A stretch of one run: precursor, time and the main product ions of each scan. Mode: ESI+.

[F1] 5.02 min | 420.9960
Top (> 50 %) | 199.1810, 227.1756, 298.2122
High (15–50 %) | 181.0963, 238.1192, 256.1294, 299.2155, 327.2015, 355.1974, 397.2789
Mid (4–15 %) | 199.1084, 228.1790, 239.1221, 284.1953, 341.2169, 351.2010, 369.2143, 369.2849

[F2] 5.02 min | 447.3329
Top (> 50 %) | 300.1916
High (15–50 %) | 169.0978, 203.1395, 217.1338, 245.1286, 301.1947
Mid (4–15 %) | 188.0706, 205.0975, 218.1363, 246.1330, 316.1645, 367.1875
Low (≤ 4 %) | 247.1074, 263.1387, 282.1787, 302.1981, 309.1954

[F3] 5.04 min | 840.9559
Top (> 50 %) | 444.2445
High (15–50 %) | 298.2125, 355.1971, 445.2470
Mid (4–15 %) | 227.1753, 256.1295, 299.2151, 327.2021, 369.2856, 397.2799, 426.2325, 446.2489, 543.3116, 652.4005, 751.4696
Low (≤ 4 %) | 356.1996, 614.3480, 752.4719

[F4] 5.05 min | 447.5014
Top (> 50 %) | 300.1912
High (15–50 %) | 169.0970, 203.1395, 217.1333, 245.1290, 301.1940, 316.1658
Mid (4–15 %) | 216.1006, 218.1370, 246.1325, 282.1822, 283.0603, 302.1957, 334.1738, 444.2442
Low (≤ 4 %) | 298.1563, 317.1676

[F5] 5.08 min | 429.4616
Top (> 50 %) | 213.1243, 217.1337, 254.1610, 369.2242
High (15–50 %) | 185.1042, 212.1384, 237.1344, 245.1287, 352.1980, 401.2290
Mid (4–15 %) | 195.1130, 214.1269, 218.1359, 234.1428, 255.1644, 370.2271, 373.2317, 402.2326

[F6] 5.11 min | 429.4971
Top (> 50 %) | 213.1236, 217.1336, 254.1613
High (15–50 %) | 185.1039, 237.1360, 245.1280, 352.1968, 369.2230, 401.2289
Mid (4–15 %) | 195.1130, 212.1394, 214.1270, 218.1360, 246.1327, 255.1633, 355.7041, 356.2060, 373.2325

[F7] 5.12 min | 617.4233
Top (> 50 %) | 258.1451
High (15–50 %) | 247.1431, 259.1475
Mid (4–15 %) | 169.0968, 211.1433, 219.1502, 245.1289, 294.1785, 295.0596, 325.6672, 344.1867, 348.1738, 360.2276, 371.2271, 394.2736, 466.2736, 471.2318, 608.3115

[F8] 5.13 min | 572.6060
Top (> 50 %) | 213.1234
High (15–50 %) | 261.1606
Mid (4–15 %) | 183.1506, 197.1286, 211.1446, 214.1270, 217.1360, 229.1574, 233.1654, 258.1398, 262.1614, 270.1818, 312.1944, 326.2064, 341.2170, 342.1829, 342.2198, 350.1706

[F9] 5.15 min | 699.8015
Top (> 50 %) | 607.2960, 607.7969
High (15–50 %) | 227.1030, 356.1442, 608.2995
Mid (4–15 %) | 199.1076, 357.1475, 417.2108, 455.2123, 467.7330, 468.2357, 518.2333, 541.2679, 541.7701, 598.2881, 598.7844, 599.2856, 608.7989

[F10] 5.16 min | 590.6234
Top (> 50 %) | 346.1788
High (15–50 %) | 197.1286, 217.1374, 249.1264, 347.1836
Mid (4–15 %) | 169.1335, 233.1646, 245.1329, 263.1393, 283.0568, 342.1833, 348.1756, 417.2118, 468.2424, 520.2826, 536.2652, 541.2684, 584.3167

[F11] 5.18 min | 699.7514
Top (> 50 %) | 607.2957, 607.7972
High (15–50 %) | 227.1030, 356.1447, 598.7859, 608.2981
Mid (4–15 %) | 239.1149, 417.2097, 455.2133, 467.7344, 468.2344, 518.2339, 536.2737, 541.2681, 541.7687, 598.2902, 599.2843, 608.7979

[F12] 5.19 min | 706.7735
Top (> 50 %) | 313.1505, 428.2500, 541.3327, 669.3187
High (15–50 %) | 185.1657, 203.1396, 213.1602, 216.0979, 258.1093, 295.1402, 329.1805, 410.2391, 412.2171, 540.2762, 542.3386, 607.2945, 607.7950, 670.3210

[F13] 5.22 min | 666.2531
Top (> 50 %) | 500.2758, 500.7775
High (15–50 %) | 185.1295, 441.2065, 501.2792, 512.2449, 573.8090, 574.3116
Mid (4–15 %) | 240.1353, 260.1968, 330.1765, 332.1964, 389.2386, 491.2674, 559.3423, 574.8113, 611.3121, 612.3152

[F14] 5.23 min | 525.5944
Top (> 50 %) | 229.1546, 382.1892
High (15–50 %) | 223.1548, 251.1498, 279.1440, 383.1914, 495.2737, 500.2755
Mid (4–15 %) | 217.1386, 230.1583, 263.1014, 318.1819, 338.2006, 364.1797, 384.1878, 467.2741, 496.2735, 500.7762

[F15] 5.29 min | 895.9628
Top (> 50 %) | 277.1544, 316.1498, 592.2957, 705.3788
High (15–50 %) | 249.1598, 390.2380, 401.2387, 417.1968, 429.2334, 477.2674, 479.2119, 506.2450, 574.2861, 593.2993, 619.3272, 677.3865, 706.3848, 806.4277

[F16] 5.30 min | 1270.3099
Top (> 50 %) | 439.3563
High (15–50 %) | 421.3455, 440.3597, 457.3667, 458.3693, 615.3873
Mid (4–15 %) | 163.0598, 259.0814, 295.1022, 321.0808, 325.1120, 339.0914, 422.3490, 571.3989, 589.4081, 597.3760, 616.3890, 633.3971

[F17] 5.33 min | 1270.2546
Top (> 50 %) | 421.3455, 439.3558, 457.3662
High (15–50 %) | 295.1020, 321.0808, 422.3491, 440.3586, 458.3699, 615.3884, 633.3975
Mid (4–15 %) | 259.0830, 325.1122, 339.0923, 441.3617, 553.3857, 571.3971, 597.3762, 616.3906

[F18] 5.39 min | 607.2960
Top (> 50 %) | 382.1897, 495.2729
High (15–50 %) | 183.1505, 211.1447, 383.1936, 392.2166, 402.2149, 402.7158, 436.7414, 437.7271, 438.2282, 496.2771, 520.2899
Mid (4–15 %) | 245.1312, 251.1496, 295.1637, 393.2182, 514.2723

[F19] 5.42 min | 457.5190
Top (> 50 %) | 185.1651, 213.1601, 245.1864
High (15–50 %) | 246.1889
Mid (4–15 %) | 186.1690, 214.1636, 229.1536, 326.2443
Low (≤ 4 %) | 199.1814, 227.1752

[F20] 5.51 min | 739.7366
Top (> 50 %) | 199.1811, 227.1759, 299.1709, 341.2166, 412.2545
High (15–50 %) | 257.1252, 300.1557, 356.1449, 384.2599, 385.1823, 385.2431, 413.2556, 455.2108, 476.7382, 477.2397, 498.2653, 525.3376, 568.2953

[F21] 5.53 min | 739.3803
Top (> 50 %) | 299.1716, 341.2182, 412.2538
High (15–50 %) | 199.1815, 227.1754, 257.1245, 356.1443, 384.2588, 385.1823, 413.2549, 455.2124, 476.7390, 480.3177, 497.3430, 498.2648, 525.3382, 568.2969, 696.3544

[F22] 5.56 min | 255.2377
Top (> 50 %) | 199.0759, 227.0707
High (15–50 %) | 181.0649, 237.0547
Mid (4–15 %) | 171.0811, 198.0666, 200.0791, 209.0602, 228.0734, 238.0588
Low (≤ 4 %) | 184.0521, 226.0630

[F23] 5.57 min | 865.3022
Top (> 50 %) | 255.0657
High (15–50 %) | 226.1183, 246.1449, 354.9888, 361.1860, 389.1808, 392.2212, 488.2490, 504.2430, 535.7775, 561.2834, 585.3022, 601.3314, 602.3365, 684.3672, 692.8581, 738.9042, 783.4380

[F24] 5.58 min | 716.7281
Top (> 50 %) | 244.1290, 261.1599, 360.2274
High (15–50 %) | 262.1640, 357.2124, 361.2307, 473.3098
Mid (4–15 %) | 233.1636, 245.1335, 247.1431, 255.0655, 263.1394, 427.2261, 430.2411, 445.3151, 458.2847, 474.3137
Low (≤ 4 %) | 457.2807

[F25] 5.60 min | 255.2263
Top (> 50 %) | 199.0759, 227.0708
High (15–50 %) | 181.0652, 237.0550
Mid (4–15 %) | 171.0805, 182.0696, 197.0600, 198.0672, 200.0787, 209.0610, 228.0742, 238.0585
Low (≤ 4 %) | 184.0518, 226.0618

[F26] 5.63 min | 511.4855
Top (> 50 %) | 255.0653
High (15–50 %) | 256.0680
Mid (4–15 %) | 183.1494, 197.1287, 199.1799, 211.1443, 242.1859, 276.1544, 308.1980, 310.2138, 389.2381, 407.2636
Low (≤ 4 %) | 198.1329, 201.1390, 293.1831, 398.2554, 438.3059, 501.2958

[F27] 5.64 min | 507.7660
Top (> 50 %) | 255.0653
High (15–50 %) | 229.1175
Mid (4–15 %) | 197.1281, 199.1794, 201.1228, 211.1454, 217.1353, 230.1225, 242.1865, 245.1298, 256.0681, 276.1553, 279.1702, 283.0590, 293.1832, 310.2115, 374.1656, 389.2388

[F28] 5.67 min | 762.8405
Top (> 50 %) | 387.2227
High (15–50 %) | 282.1806, 376.1866, 388.2261, 534.2908, 544.2742, 657.3585
Mid (4–15 %) | 169.0975, 219.1348, 229.1186, 316.1650, 388.1491, 473.2379, 510.2897, 535.2936, 545.2752, 629.3624, 658.3618

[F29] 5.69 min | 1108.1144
Top (> 50 %) | 439.3562
High (15–50 %) | 421.3437, 422.3503, 440.3583, 441.3613, 457.3667
Mid (4–15 %) | 259.0806, 295.1019, 321.0793, 381.3140, 409.3413, 423.3603, 424.3629, 458.3693, 571.3936, 597.3780, 615.3859, 633.3987

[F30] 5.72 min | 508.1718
Top (> 50 %) | 217.1342, 245.1289
High (15–50 %) | 218.1370, 246.1313, 263.1389, 360.1905, 392.1953
Mid (4–15 %) | 264.1419, 361.1953
Low (≤ 4 %) | 393.1987, 410.2053

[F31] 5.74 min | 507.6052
Top (> 50 %) | 217.1342, 245.1289
High (15–50 %) | 263.1395, 360.1909, 392.1960
Mid (4–15 %) | 218.1367, 246.1324, 393.1970
Low (≤ 4 %) | 247.1347, 264.1428, 361.1934

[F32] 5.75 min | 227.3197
Top (> 50 %) | 199.1809
High (15–50 %) | 154.1598, 184.1211, 200.1842
Mid (4–15 %) | 155.1639, 168.1386, 170.1044, 171.1131, 182.1540, 185.1237
Low (≤ 4 %) | 217.1316

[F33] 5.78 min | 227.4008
Top (> 50 %) | 199.1811
High (15–50 %) | 154.1599
Mid (4–15 %) | 168.1380, 182.1541, 184.1215, 200.1840
Low (≤ 4 %) | 155.1637

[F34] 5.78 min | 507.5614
Top (> 50 %) | 217.1341, 245.1289
High (15–50 %) | 218.1371, 246.1316, 263.1393, 360.1909, 392.1954
Mid (4–15 %) | 264.1427, 361.1947
Low (≤ 4 %) | 227.1761, 393.1969, 410.2038

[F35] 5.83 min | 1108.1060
Top (> 50 %) | 421.3452, 439.3548
High (15–50 %) | 422.3473, 440.3581, 457.3666
Mid (4–15 %) | 205.1592, 321.0801, 325.1097, 339.0909, 403.3362, 423.3578, 424.3637, 441.3620, 571.3985, 589.4099, 597.3756, 615.3870, 633.3963

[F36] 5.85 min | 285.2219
Top (> 50 %) | 270.0525
High (15–50 %) | 225.0546, 229.0862, 242.0575
Mid (4–15 %) | 197.0602, 214.0619, 243.0606, 257.0810, 271.0554
Low (≤ 4 %) | 230.0897

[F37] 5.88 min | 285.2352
Top (> 50 %) | 270.0525
High (15–50 %) | 229.0860, 242.0579
Mid (4–15 %) | 197.0602, 214.0633, 225.0549, 243.0605, 257.0809, 271.0558

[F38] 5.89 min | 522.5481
Top (> 50 %) | 214.0976, 319.1104, 345.1706
High (15–50 %) | 270.0523, 273.1387, 283.1223, 285.0750, 300.1476, 328.1444, 336.1371, 346.1733, 356.1379, 376.1317
Mid (4–15 %) | 159.0917, 170.0601, 187.0867, 320.1128, 373.1643

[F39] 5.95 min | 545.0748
Top (> 50 %) | 244.1287
High (15–50 %) | 201.1220, 240.0978, 245.1323, 355.1247, 373.1340, 376.1849, 440.2121, 458.2237, 486.2176
Mid (4–15 %) | 244.0949, 258.1063, 356.1243, 374.1366, 441.2005, 459.2291, 468.2075, 487.2169

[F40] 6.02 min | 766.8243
Top (> 50 %) | 185.1283, 269.1140, 332.1955, 720.3553, 721.3619
High (15–50 %) | 456.7245, 560.2679, 638.3335, 642.6832, 644.6611, 644.9939, 656.3279, 659.2938, 686.3724, 705.3569, 708.0547, 708.3776, 720.8572

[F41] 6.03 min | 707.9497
Top (> 50 %) | 342.2011, 489.2694
High (15–50 %) | 226.1190, 229.1189, 233.1644, 261.1603, 314.2061, 343.2043, 374.1695, 376.1862, 391.1963, 461.2738, 490.2709, 574.3581, 602.3516
Mid (4–15 %) | 219.1349, 366.2018, 526.7581

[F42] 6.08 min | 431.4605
Top (> 50 %) | 272.1761
High (15–50 %) | 159.0921, 187.0876, 200.1440, 227.1559, 255.1496, 256.1514, 273.1793, 283.1431
Mid (4–15 %) | 170.0611, 213.1377, 245.1851, 300.1700, 414.2356

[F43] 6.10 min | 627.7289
Top (> 50 %) | 300.1918
High (15–50 %) | 301.1944, 413.2741
Mid (4–15 %) | 169.0967, 197.1291, 211.1433, 282.1825, 310.2122, 311.2172, 425.2750, 478.3031
Low (≤ 4 %) | 215.1405, 284.0619, 295.0598, 296.1606, 414.2755

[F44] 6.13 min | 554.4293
Top (> 50 %) | 221.1290, 227.1142, 356.1562
High (15–50 %) | 176.1074, 187.1446, 215.1388, 231.1131, 243.1335, 249.0987, 249.1238, 267.1086, 277.1180, 338.1453, 344.1957, 349.7261, 390.2007, 469.2393
Mid (4–15 %) | 221.1036

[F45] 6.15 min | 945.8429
Top (> 50 %) | 421.3452, 439.3557
High (15–50 %) | 422.3483, 440.3596, 457.3645
Mid (4–15 %) | 163.0608, 321.0806, 381.3140, 403.3358, 409.3452, 423.3598, 441.3619, 458.3698, 553.3887, 571.3979, 597.3739, 598.3837, 615.3856

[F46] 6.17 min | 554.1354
Top (> 50 %) | 221.1283, 227.1138, 249.1238, 356.1555
High (15–50 %) | 176.1068, 187.1441, 215.1394, 228.1170, 231.1131, 233.1645, 243.1342, 249.0972, 267.1077, 277.1197, 338.1454, 390.2015, 469.2387
Mid (4–15 %) | 344.1880

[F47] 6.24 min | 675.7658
Top (> 50 %) | 300.1918
High (15–50 %) | 301.1949, 447.2593
Mid (4–15 %) | 169.0974, 203.1394, 229.1183, 245.1287, 316.1648, 376.1860, 388.1499, 448.2614, 473.2368, 544.2740

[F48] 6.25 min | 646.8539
Top (> 50 %) | 247.1442, 360.2279
High (15–50 %) | 219.1497, 227.1754, 244.1293, 248.1475, 361.2303, 473.3112
Mid (4–15 %) | 199.1811, 213.1604, 288.1911, 326.2434, 401.2737, 445.3159, 459.2952, 474.3133, 572.3792, 573.2488

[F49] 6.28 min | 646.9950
Top (> 50 %) | 247.1444, 360.2274
High (15–50 %) | 219.1493, 244.1294, 326.2445, 361.2305, 473.3108
Mid (4–15 %) | 199.1812, 213.1607, 227.1756, 248.1474, 288.1914, 445.3158, 459.2961, 474.3156, 572.3777, 573.2491, 644.8435

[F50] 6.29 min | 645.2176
Top (> 50 %) | 247.1444, 360.2278
High (15–50 %) | 219.1495, 227.1762, 244.1295, 326.2433, 361.2296, 473.3112
Mid (4–15 %) | 199.1809, 213.1603, 248.1474, 288.1926, 401.2739, 445.3156, 459.2956, 474.3141, 572.3783, 573.2487

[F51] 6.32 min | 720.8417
Top (> 50 %) | 245.1286, 282.1812, 316.1657
High (15–50 %) | 217.1346, 292.1284, 317.1697, 369.2109, 401.2532, 429.2483, 430.2520, 516.2791, 573.3018
Mid (4–15 %) | 169.0973, 351.1997, 402.2578, 405.2124, 498.2704, 574.3029

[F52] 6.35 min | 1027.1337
Top (> 50 %) | 630.3232
High (15–50 %) | 298.2125, 355.1969, 426.2337, 631.3257, 751.4701
Mid (4–15 %) | 227.1763, 327.2027, 369.2861, 397.2792, 525.3009, 632.3286, 652.4005, 729.3922, 752.4731, 800.4268, 822.5068, 823.5098

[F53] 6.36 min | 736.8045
Top (> 50 %) | 279.1339, 630.3228, 728.3856, 728.8893
High (15–50 %) | 243.1332, 283.0588, 323.2080, 351.2031, 356.2157, 550.7818, 559.2938, 559.7980, 629.3252, 631.3286, 680.3813, 680.8853, 729.3890, 729.8913

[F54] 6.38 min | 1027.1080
Top (> 50 %) | 630.3242
High (15–50 %) | 298.2125, 426.2339, 631.3264, 751.4693
Mid (4–15 %) | 227.1753, 327.2019, 355.1969, 369.2853, 397.2801, 632.3273, 652.4001, 729.3911, 752.4712, 798.7664, 800.4278, 822.5065, 823.5098

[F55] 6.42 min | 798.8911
Top (> 50 %) | 199.1815, 227.1759, 341.2172, 412.2531, 455.2119, 525.3394, 560.5448, 746.1971, 746.3946, 747.0605
High (15–50 %) | 299.1725, 356.1446, 413.2584, 497.3458, 560.0386, 560.2950, 580.3132, 692.1279

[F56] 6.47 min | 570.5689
Top (> 50 %) | 184.0730, 552.3284
High (15–50 %) | 412.2076, 452.2413, 516.3083, 534.3164, 535.3218, 553.3339
Mid (4–15 %) | 183.1498, 185.0760, 258.1111, 261.1596, 283.0586, 342.2366, 343.2407, 413.2114, 453.2416

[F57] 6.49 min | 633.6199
Top (> 50 %) | 245.1284, 316.1651
High (15–50 %) | 169.0972, 205.0984, 217.1340, 282.1812, 317.1685, 318.1810, 401.2529, 429.2477, 486.2692
Mid (4–15 %) | 218.1363, 246.1323, 283.1827, 319.1820, 402.2568, 430.2505, 487.2723

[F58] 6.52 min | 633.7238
Top (> 50 %) | 245.1284, 316.1649, 429.2483
High (15–50 %) | 169.0975, 205.0979, 217.1338, 282.1809, 317.1679, 318.1805, 401.2524, 430.2522, 486.2706
Mid (4–15 %) | 246.1317, 254.1847, 283.1827, 319.1828, 402.2563, 487.2721

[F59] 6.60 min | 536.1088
Top (> 50 %) | 226.1188, 268.1656, 374.1697, 391.1963
High (15–50 %) | 183.1494, 198.1237, 211.1437, 276.1347, 277.1183, 294.1450, 310.2120, 353.2536, 367.2326, 381.2480, 392.1991, 393.2484, 411.2601, 450.2694

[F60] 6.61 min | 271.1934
Top (> 50 %) | 215.0706, 243.0656, 253.0492
High (15–50 %) | 197.0603
Mid (4–15 %) | 153.0188, 165.0179, 169.0649, 187.0752, 200.0480, 213.0534, 216.0733, 225.0554, 227.0692, 228.0430, 229.0479, 242.0564, 244.0687, 254.0526

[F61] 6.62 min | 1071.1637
Top (> 50 %) | 662.4221, 680.4324
High (15–50 %) | 271.0599, 391.1965, 480.3166, 563.3532, 581.3641, 663.4245, 681.4346
Mid (4–15 %) | 353.2546, 392.1993, 450.2704, 452.3230, 490.2638, 549.3367, 567.3476, 652.4352, 682.4363

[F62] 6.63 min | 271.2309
Top (> 50 %) | 215.0704, 243.0653
High (15–50 %) | 197.0598, 253.0496
Mid (4–15 %) | 153.0194, 169.0652, 187.0760, 200.0478, 201.0535, 216.0735, 225.0543, 229.0492, 244.0691, 254.0528
Low (≤ 4 %) | 226.0598, 242.0573

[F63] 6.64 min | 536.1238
Top (> 50 %) | 271.0592
High (15–50 %) | 226.1190, 268.1650, 374.1694, 391.1956
Mid (4–15 %) | 183.1465, 211.1435, 215.0684, 255.1357, 272.0623, 276.1336, 277.1186, 277.1388, 351.2010, 353.2531, 367.2351, 393.2448, 411.2590

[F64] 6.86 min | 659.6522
Top (> 50 %) | 302.1496
High (15–50 %) | 211.1443, 303.1526, 449.2169
Mid (4–15 %) | 183.1496, 205.0956, 217.1351, 245.1273, 358.2129, 450.2179, 455.2643, 546.2688
Low (≤ 4 %) | 304.1539, 340.2032, 359.2151, 547.2757, 609.3378, 656.3389

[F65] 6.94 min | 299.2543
Top (> 50 %) | 243.1019, 255.0649, 283.0598, 284.0674
High (15–50 %) | 238.0628, 240.0795, 254.0572
Mid (4–15 %) | 199.0741, 213.0882, 226.0625, 227.0708, 228.0762, 239.0674, 244.1053, 256.0736, 271.0948, 285.0700

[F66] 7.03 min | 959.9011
Top (> 50 %) | 421.3449, 439.3559, 457.3662
High (15–50 %) | 422.3484, 440.3591, 458.3692, 615.3876
Mid (4–15 %) | 189.1646, 205.1588, 207.1740, 219.1744, 233.1897, 249.1866, 309.1181, 381.3146, 409.3447, 597.3782, 616.3916

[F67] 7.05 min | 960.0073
Top (> 50 %) | 421.3459, 439.3559, 457.3664
High (15–50 %) | 422.3478, 440.3588, 458.3692, 615.3878
Mid (4–15 %) | 189.1624, 207.1744, 219.1739, 233.1904, 305.0854, 309.1167, 381.3161, 409.3436, 441.3620, 459.3727, 597.3756

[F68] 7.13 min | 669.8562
Top (> 50 %) | 213.1599, 326.2432
High (15–50 %) | 327.2464, 439.3264, 538.3950
Mid (4–15 %) | 185.1649, 199.1813, 214.1640, 227.1756, 231.1705, 281.2225, 344.2546, 411.3306, 425.3119, 440.3279, 457.3363, 539.3968
Low (≤ 4 %) | 510.3986

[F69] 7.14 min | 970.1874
Top (> 50 %) | 970.1833
High (15–50 %) | 934.9800, 935.4824, 935.9816
Mid (4–15 %) | 185.1284, 242.1509, 299.1722, 313.1871, 356.1452, 627.3436, 908.4739, 908.8057, 909.1372, 909.4813, 936.4843, 963.8360, 964.5119, 964.8366

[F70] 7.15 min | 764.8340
Top (> 50 %) | 328.2224, 538.3589
High (15–50 %) | 197.1277, 211.1452, 227.1762, 308.1955, 324.2286, 329.2265, 407.2650, 539.3631
Mid (4–15 %) | 169.1339, 199.1811, 231.1706, 325.2303, 379.2697, 437.3113, 441.3084, 540.3641

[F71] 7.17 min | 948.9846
Top (> 50 %) | 544.2746, 573.3016, 657.3591
High (15–50 %) | 282.1806, 351.2028, 369.2124, 376.1856, 473.2370, 516.2802, 574.3044, 629.3617, 658.3627, 720.3684, 744.3903, 745.3937
Mid (4–15 %) | 316.1661, 431.1928, 510.2920

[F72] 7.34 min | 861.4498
Top (> 50 %) | 486.2695, 544.2742, 657.3584
High (15–50 %) | 282.1805, 316.1657, 318.1808, 376.1861, 473.2386, 487.2738, 510.2903, 545.2775, 629.3637, 633.3396, 658.3621, 861.4507
Mid (4–15 %) | 169.0967, 431.1921, 516.2806

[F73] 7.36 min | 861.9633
Top (> 50 %) | 486.2695, 657.3593
High (15–50 %) | 282.1818, 316.1660, 318.1815, 376.1848, 388.1507, 401.2534, 473.2382, 487.2729, 510.2913, 544.2747, 545.2768, 629.3635, 633.3373, 658.3654
Mid (4–15 %) | 431.7280, 474.2459

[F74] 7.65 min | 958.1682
Top (> 50 %) | 437.3398, 455.3502
High (15–50 %) | 419.3287, 438.3435, 456.3536, 613.3711
Mid (4–15 %) | 219.1752, 231.1729, 261.1852, 305.0856, 397.3091, 420.3319, 421.3440, 439.3522, 457.3611, 473.3622, 595.3620, 614.3728

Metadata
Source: Sorangium cellulosum
Acquired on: maXis 4G
Sample: method: auto-MS2; extract: culture extract; medium: A medium; strain: So ceGT47
Study: Sorangium cellulosum So ce38 and So ceGT47, various media, auto-MS2 and SPL-MS2
Tags: myxobacteria, Sorangium cellulosum, SPL-MS2
Repository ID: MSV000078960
